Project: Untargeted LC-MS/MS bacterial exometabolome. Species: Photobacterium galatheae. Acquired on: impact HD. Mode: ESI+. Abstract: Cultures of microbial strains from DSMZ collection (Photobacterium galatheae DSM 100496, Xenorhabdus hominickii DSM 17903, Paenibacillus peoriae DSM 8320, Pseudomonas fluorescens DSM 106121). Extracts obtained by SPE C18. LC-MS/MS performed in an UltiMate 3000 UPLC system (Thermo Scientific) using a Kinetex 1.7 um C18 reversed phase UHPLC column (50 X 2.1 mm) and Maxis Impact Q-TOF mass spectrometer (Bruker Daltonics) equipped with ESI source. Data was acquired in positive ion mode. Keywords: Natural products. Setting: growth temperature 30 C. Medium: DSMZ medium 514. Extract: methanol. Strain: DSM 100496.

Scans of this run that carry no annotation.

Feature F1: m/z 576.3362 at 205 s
86.049;0.10|116.030;0.17|120.041;1.00|121.045;0.09|183.084;0.10|201.097;0.20|207.087;0.10|229.133;0.17|233.142;0.11|235.086;0.10|330.168;0.61|331.170;0.14|348.179;0.29|433.273;0.09

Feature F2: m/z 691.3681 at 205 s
120.041;0.29|201.097;0.65|207.087;0.29|229.096;0.65|229.132;0.31|235.085;0.37|298.124;1.00|316.136;0.85|417.205;0.24|435.217;0.28|445.202;0.55|463.213;0.48|548.306;0.34|576.301;0.52

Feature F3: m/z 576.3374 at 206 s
86.049;0.12|116.030;0.14|120.042;1.00|173.097;0.08|183.084;0.13|201.097;0.16|207.086;0.08|229.132;0.15|233.142;0.10|235.086;0.09|330.167;0.44|331.170;0.14|348.180;0.24|433.274;0.09

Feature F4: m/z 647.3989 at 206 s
86.049;0.49|171.045;0.32|187.115;0.81|189.060;0.26|197.102;0.32|215.114;1.00|245.164;0.45|266.131;0.34|272.105;0.46|284.145;0.89|302.154;0.39|337.091;0.38|385.195;0.65|647.400;0.97

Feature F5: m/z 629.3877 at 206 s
86.050;0.51|171.047;0.32|187.115;0.39|189.060;0.19|197.101;1.00|215.115;0.28|245.165;0.45|254.094;0.27|266.133;0.40|284.142;0.58|346.226;0.21|367.188;0.51|385.200;0.30|629.388;0.17

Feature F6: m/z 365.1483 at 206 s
70.014;0.22|86.050;0.41|116.030;0.94|120.042;0.33|228.080;0.36|237.086;0.16|251.086;0.19|260.091;0.18|280.106;0.17|299.125;0.22|308.133;0.71|329.137;0.16|335.116;0.27|365.148;1.00

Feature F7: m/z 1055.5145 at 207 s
348.180;0.16|480.168;0.17|593.258;0.30|680.287;0.28|691.370;0.29|799.358;0.19|809.348;0.28|827.362;0.58|828.375;0.17|912.450;0.16|922.432;0.28|940.444;1.00|941.455;0.39|1055.511;0.77

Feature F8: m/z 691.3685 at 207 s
120.041;0.31|183.084;0.26|201.097;0.71|207.087;0.33|229.095;0.70|229.132;0.31|235.086;0.39|298.124;1.00|316.136;0.80|435.217;0.30|445.202;0.44|463.214;0.45|548.306;0.34|576.303;0.40

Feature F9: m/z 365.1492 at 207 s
70.014;0.27|86.051;0.25|116.030;0.72|120.041;0.29|136.040;0.44|228.078;0.38|237.083;0.24|280.106;0.26|299.128;0.19|308.134;0.51|329.140;0.24|343.137;0.15|346.132;0.15|365.148;1.00

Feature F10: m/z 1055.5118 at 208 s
348.179;0.24|496.270;0.16|558.245;0.22|575.233;0.20|576.305;0.32|593.255;0.21|680.295;0.28|691.369;0.19|799.370;0.17|809.347;0.18|827.363;0.47|940.448;1.00|941.455;0.45|1055.511;0.79

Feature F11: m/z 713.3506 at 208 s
86.050;0.05|120.041;0.03|353.228;0.03|501.266;0.04|552.230;0.07|558.229;0.03|570.242;0.06|570.286;0.03|598.323;0.32|599.323;0.13|616.294;0.06|668.333;0.03|696.332;0.06|713.350;1.00

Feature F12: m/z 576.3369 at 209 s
86.048;0.17|116.031;0.20|120.041;1.00|121.045;0.14|129.066;0.11|201.098;0.18|229.131;0.17|233.140;0.14|235.085;0.14|330.169;0.70|331.176;0.14|348.179;0.21|433.275;0.14|461.271;0.15

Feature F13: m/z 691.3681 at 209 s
120.041;0.32|183.084;0.31|201.097;0.74|207.087;0.35|229.095;0.71|229.132;0.29|235.085;0.46|298.124;1.00|316.135;0.81|435.217;0.33|445.202;0.46|463.213;0.41|548.307;0.36|576.302;0.38

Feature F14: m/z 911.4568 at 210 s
201.098;0.28|229.131;0.22|235.087;0.22|336.106;0.32|348.179;0.32|449.196;0.23|536.232;0.22|665.295;0.39|683.306;0.56|768.395;0.49|778.383;0.31|796.393;1.00|797.399;0.48|911.459;0.49

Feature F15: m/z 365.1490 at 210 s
116.031;0.16|120.040;0.08|132.011;0.13|142.050;0.09|149.040;0.50|156.069;1.00|157.071;0.14|233.109;0.32|234.112;0.08|261.105;0.24|317.135;0.07|345.169;0.38|346.175;0.11|365.148;0.20

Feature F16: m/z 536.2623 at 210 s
110.030;0.17|120.040;0.12|129.063;0.15|136.041;0.13|147.970;1.00|226.097;0.09|226.135;0.08|393.234;0.20|411.240;0.70|412.245;0.30|500.237;0.15|518.253;0.38|520.244;0.09|536.256;0.34

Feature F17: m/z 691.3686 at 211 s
120.042;0.32|183.084;0.24|201.097;0.68|207.088;0.28|229.095;0.74|235.085;0.43|298.125;1.00|316.135;0.80|417.207;0.33|435.218;0.30|445.202;0.57|463.212;0.38|548.308;0.41|576.302;0.49

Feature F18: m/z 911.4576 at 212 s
201.096;0.24|235.085;0.27|336.105;0.29|348.181;0.29|449.197;0.20|536.235;0.20|665.294;0.29|683.308;0.44|684.308;0.24|768.397;0.39|778.384;0.32|796.393;1.00|797.397;0.40|911.458;0.44

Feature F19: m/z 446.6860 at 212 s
86.050;0.08|116.032;0.15|119.009;0.10|120.043;0.10|136.039;1.00|137.042;0.11|233.141;0.10|308.131;0.11|365.147;0.23|366.150;0.07|375.153;0.43|375.655;0.11|412.274;0.12|446.686;0.48

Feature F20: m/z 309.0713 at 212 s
151.018;0.10|152.911;0.05|182.057;0.04|205.050;0.05|206.059;0.18|207.064;0.06|232.040;0.05|234.055;0.06|235.064;0.07|263.062;1.00|264.065;0.18|281.076;0.11|293.148;0.12|309.071;0.05

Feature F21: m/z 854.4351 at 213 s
136.039;0.41|235.085;0.49|279.080;0.48|298.122;0.37|316.135;0.45|330.167;0.38|348.180;0.60|392.173;0.55|445.201;0.41|608.273;0.56|626.282;0.54|711.374;0.50|739.370;0.82|854.437;1.00

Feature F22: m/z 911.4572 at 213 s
136.040;0.27|201.096;0.25|229.130;0.27|235.086;0.33|336.105;0.55|348.176;0.24|536.235;0.27|665.295;0.28|683.307;0.63|684.307;0.36|768.396;0.33|796.393;1.00|797.400;0.39|911.458;0.43

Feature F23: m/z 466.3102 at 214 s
86.050;0.19|120.041;1.00|121.045;0.12|132.065;0.14|157.101;0.11|185.100;0.07|203.113;0.18|233.142;0.61|234.146;0.16|261.140;0.21|262.144;0.05

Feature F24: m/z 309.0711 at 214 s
84.035;0.06|110.027;0.06|136.041;0.06|139.999;0.09|170.926;0.09|180.050;0.08|188.939;0.15|206.057;0.15|207.064;0.17|235.065;0.07|263.062;1.00|264.063;0.19|281.074;0.15|293.149;0.13

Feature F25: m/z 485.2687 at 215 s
142.027;0.05|281.117;0.04|301.137;0.15|326.170;0.05|372.178;1.00|373.182;0.21|394.209;0.07|485.269;0.80

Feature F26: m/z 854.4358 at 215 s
120.042;0.59|233.142;0.53|235.086;0.69|261.139;0.59|279.080;0.70|316.136;0.51|348.178;0.58|463.212;0.64|463.284;0.56|598.286;0.47|608.269;0.68|626.284;0.61|739.372;0.85|854.438;1.00

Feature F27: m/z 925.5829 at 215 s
203.112;0.61|204.116;0.09|233.142;0.83|234.145;0.16|261.140;1.00|262.143;0.16|316.206;0.10|332.182;0.43|333.189;0.09|462.257;0.08|463.286;1.00|464.288;0.27|922.019;0.56|923.020;0.22

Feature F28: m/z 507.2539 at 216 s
86.049;0.15|110.029;0.09|120.041;0.99|132.067;0.11|185.100;0.08|203.114;0.38|233.142;1.00|234.148;0.12|261.139;0.57|332.184;0.10|463.287;0.10|500.209;0.26|501.233;0.19|507.251;0.08

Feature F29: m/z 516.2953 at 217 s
125.984;0.32|159.084;0.08|199.122;0.14|208.039;0.19|209.107;0.12|213.139;0.15|227.120;0.24|227.156;0.10|319.228;0.26|337.239;0.62|338.243;0.17|462.262;1.00|463.265;0.33|464.263;0.09

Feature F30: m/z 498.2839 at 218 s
125.984;0.38|159.086;0.15|185.105;0.16|199.121;0.22|208.038;0.31|209.108;0.22|213.138;0.18|227.120;0.33|227.156;0.15|319.228;0.30|337.239;0.75|338.245;0.17|462.262;1.00|463.267;0.32

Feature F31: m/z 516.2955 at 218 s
125.984;0.36|159.085;0.10|199.122;0.15|208.038;0.22|209.107;0.13|213.139;0.15|227.120;0.25|227.156;0.11|319.228;0.26|337.240;0.67|338.244;0.19|462.262;1.00|463.265;0.33|464.263;0.09

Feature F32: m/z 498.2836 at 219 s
125.983;0.45|157.068;0.13|185.105;0.16|199.121;0.28|208.040;0.29|209.108;0.22|213.138;0.25|227.120;0.45|227.157;0.22|319.227;0.45|337.240;0.95|338.243;0.19|462.264;1.00|463.262;0.17

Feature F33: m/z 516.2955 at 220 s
125.984;0.35|159.084;0.11|199.122;0.14|208.038;0.23|209.107;0.12|213.139;0.15|227.120;0.25|227.156;0.11|319.228;0.27|337.240;0.63|338.244;0.17|462.262;1.00|463.265;0.32|464.262;0.10

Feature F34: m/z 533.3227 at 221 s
125.984;0.11|147.970;0.11|208.037;0.08|213.139;0.06|227.119;0.10|319.228;0.14|337.239;0.39|338.242;0.11|413.257;0.05|462.262;1.00|463.265;0.33|464.264;0.09|480.273;0.10|484.243;0.07

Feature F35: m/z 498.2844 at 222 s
125.983;0.43|185.105;0.16|199.121;0.21|208.039;0.27|209.106;0.21|211.123;0.12|213.139;0.11|227.120;0.27|227.157;0.14|319.228;0.24|337.238;0.73|338.243;0.25|462.262;1.00|463.268;0.19

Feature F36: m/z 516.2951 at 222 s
125.984;0.30|159.084;0.10|199.121;0.13|208.038;0.21|209.107;0.12|213.139;0.13|227.120;0.20|227.157;0.11|319.228;0.22|337.240;0.70|338.244;0.20|462.262;1.00|463.266;0.33|464.262;0.11

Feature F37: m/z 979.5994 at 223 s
337.241;0.15|410.260;0.06|428.275;0.08|446.284;0.35|462.260;1.00|463.265;0.29|464.293;0.26|465.297;0.10|480.273;0.41|481.274;0.15|498.285;0.25|499.288;0.09|516.293;0.09|554.243;0.08

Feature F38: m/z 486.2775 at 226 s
78.973;0.19|84.032;0.08|120.043;0.15|141.072;0.08|215.114;0.16|298.135;0.09|323.043;0.09|335.223;0.09|355.250;0.18|379.108;0.34|412.256;0.10|431.268;0.14|465.274;0.08|486.279;1.00

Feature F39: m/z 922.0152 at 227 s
337.240;0.06|462.263;0.26|463.266;0.04|464.259;0.03|480.276;0.16|481.276;0.04|482.273;0.03|498.286;0.16|499.289;0.07|516.294;0.06|517.240;0.04|518.268;0.04|518.305;0.04|922.013;1.00

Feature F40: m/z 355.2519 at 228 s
105.026;0.20|107.044;0.21|119.046;0.23|121.063;0.17|133.065;0.17|145.067;0.28|147.082;0.25|157.067;0.17|159.085;0.26|161.100;0.20|171.086;0.23|199.123;0.20|213.140;0.46|355.252;1.00

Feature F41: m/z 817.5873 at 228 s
337.237;0.05|355.252;1.00|356.256;0.22|357.257;0.06|373.263;0.41|374.266;0.11|391.273;0.04

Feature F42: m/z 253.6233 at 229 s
98.931;0.35|116.945;0.20|119.043;0.06|134.961;0.20|150.935;0.10|152.975;0.11|176.960;0.15|181.047;0.25|194.972;0.22|209.046;0.15|210.053;0.06|212.985;0.16|227.058;1.00|228.058;0.11

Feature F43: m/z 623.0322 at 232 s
289.926;0.04|331.940;0.08|351.949;0.07|393.961;0.15|413.969;0.14|415.963;0.10|455.981;0.14|457.978;0.04|475.987;0.16|477.984;0.34|540.004;0.87|541.007;0.10|558.014;0.31|623.032;1.00

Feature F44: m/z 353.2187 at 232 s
81.021;0.08|110.028;0.07|119.047;0.07|147.080;0.06|185.039;0.09|197.104;0.06|213.138;0.07|236.066;0.06|238.078;0.11|247.069;0.06|259.100;0.06|277.111;0.06|351.199;0.07|353.218;1.00

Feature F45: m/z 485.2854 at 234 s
158.049;0.06|209.108;0.04|213.139;0.04|227.120;0.07|319.227;0.12|337.240;0.38|338.243;0.11|412.276;1.00|413.279;0.30|414.282;0.04|430.288;0.23|431.292;0.08|448.300;0.04|470.282;0.05

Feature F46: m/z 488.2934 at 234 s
158.049;0.02|209.107;0.03|213.140;0.02|227.120;0.03|319.227;0.04|337.239;0.08|338.242;0.02|412.277;0.13|413.265;0.07|414.274;0.03|470.282;0.07|471.286;0.02|486.249;0.04|488.294;1.00

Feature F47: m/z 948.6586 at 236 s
337.240;0.08|412.277;0.59|413.280;0.17|430.288;0.66|431.291;0.21|448.299;0.43|449.303;0.13|466.311;1.00|467.314;0.31|468.318;0.05|483.338;0.05|488.294;0.44|489.296;0.06|931.635;0.05

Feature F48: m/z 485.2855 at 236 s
158.048;0.06|209.107;0.04|213.139;0.04|227.120;0.08|319.228;0.12|337.239;0.39|338.243;0.10|412.277;1.00|413.279;0.30|414.282;0.05|430.289;0.24|431.292;0.07|448.300;0.04|470.282;0.05

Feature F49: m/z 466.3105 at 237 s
158.049;0.25|159.085;0.12|199.122;0.18|209.107;0.25|211.123;0.12|213.139;0.22|227.120;0.29|227.156;0.15|319.228;0.41|320.232;0.11|337.240;0.81|338.243;0.22|412.277;1.00|413.280;0.28

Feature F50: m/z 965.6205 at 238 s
337.240;0.16|412.276;1.00|413.279;0.29|430.288;0.70|431.291;0.21|448.300;0.28|449.302;0.07|464.277;0.75|465.281;0.20|466.311;0.32|467.315;0.08|482.289;0.14|483.294;0.04|500.300;0.12

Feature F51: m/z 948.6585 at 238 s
337.240;0.06|412.276;0.73|413.280;0.18|430.288;0.74|431.291;0.24|448.300;0.45|449.303;0.13|464.279;0.07|466.310;1.00|467.315;0.29|468.319;0.06|488.293;0.31|538.247;0.10|544.265;0.12

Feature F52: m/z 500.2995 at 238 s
125.984;0.36|135.080;0.09|147.083;0.08|149.098;0.09|161.101;0.11|201.136;0.09|208.038;0.20|215.155;0.15|229.136;0.09|321.243;0.17|339.255;0.42|340.258;0.10|464.277;1.00|465.280;0.31

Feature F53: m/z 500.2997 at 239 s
125.984;0.40|161.101;0.14|201.138;0.10|208.038;0.20|211.123;0.09|215.154;0.16|229.135;0.15|321.244;0.18|339.255;0.43|340.258;0.13|354.163;0.09|464.277;1.00|465.281;0.34|466.281;0.09

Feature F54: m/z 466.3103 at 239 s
158.048;0.27|199.122;0.19|209.107;0.36|211.124;0.21|213.139;0.26|227.120;0.38|227.156;0.19|319.228;0.37|337.239;0.89|338.242;0.23|353.233;0.20|412.278;1.00|413.279;0.37|429.254;0.30

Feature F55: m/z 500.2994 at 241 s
125.984;0.41|135.080;0.09|161.101;0.09|201.138;0.09|208.038;0.18|211.123;0.09|215.155;0.20|229.136;0.11|321.243;0.15|339.255;0.38|340.259;0.11|354.162;0.09|464.278;1.00|465.282;0.29

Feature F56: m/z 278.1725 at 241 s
91.009;0.40|105.027;0.67|117.030;0.60|129.032;0.25|155.053;0.38|178.048;0.29|179.056;0.40|191.058;1.00|192.064;0.26|204.067;0.30|205.075;0.47|218.085;0.63|233.111;0.87|278.173;0.30

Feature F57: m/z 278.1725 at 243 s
91.009;0.45|105.027;0.63|117.030;0.75|129.032;0.21|155.053;0.44|178.049;0.27|179.056;0.36|191.058;1.00|203.059;0.31|204.067;0.34|205.075;0.57|218.085;0.78|233.110;0.78|278.171;0.42

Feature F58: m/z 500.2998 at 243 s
125.983;0.36|135.080;0.14|149.099;0.10|161.101;0.09|201.137;0.14|208.039;0.20|215.153;0.14|229.136;0.13|321.243;0.16|339.256;0.27|340.262;0.10|464.277;1.00|465.279;0.26|466.281;0.12

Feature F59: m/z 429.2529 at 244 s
107.043;0.09|135.079;0.12|147.081;0.10|158.048;0.11|175.117;0.08|201.138;0.09|213.138;0.08|215.155;0.09|225.143;0.09|243.150;0.08|321.242;0.11|339.255;0.22|414.292;0.27|429.252;1.00

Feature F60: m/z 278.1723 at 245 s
91.009;0.45|105.028;0.60|117.030;0.63|155.053;0.42|178.049;0.23|179.056;0.26|191.058;1.00|192.063;0.28|203.061;0.22|204.066;0.29|205.074;0.53|218.084;0.62|233.111;0.78|278.173;0.35
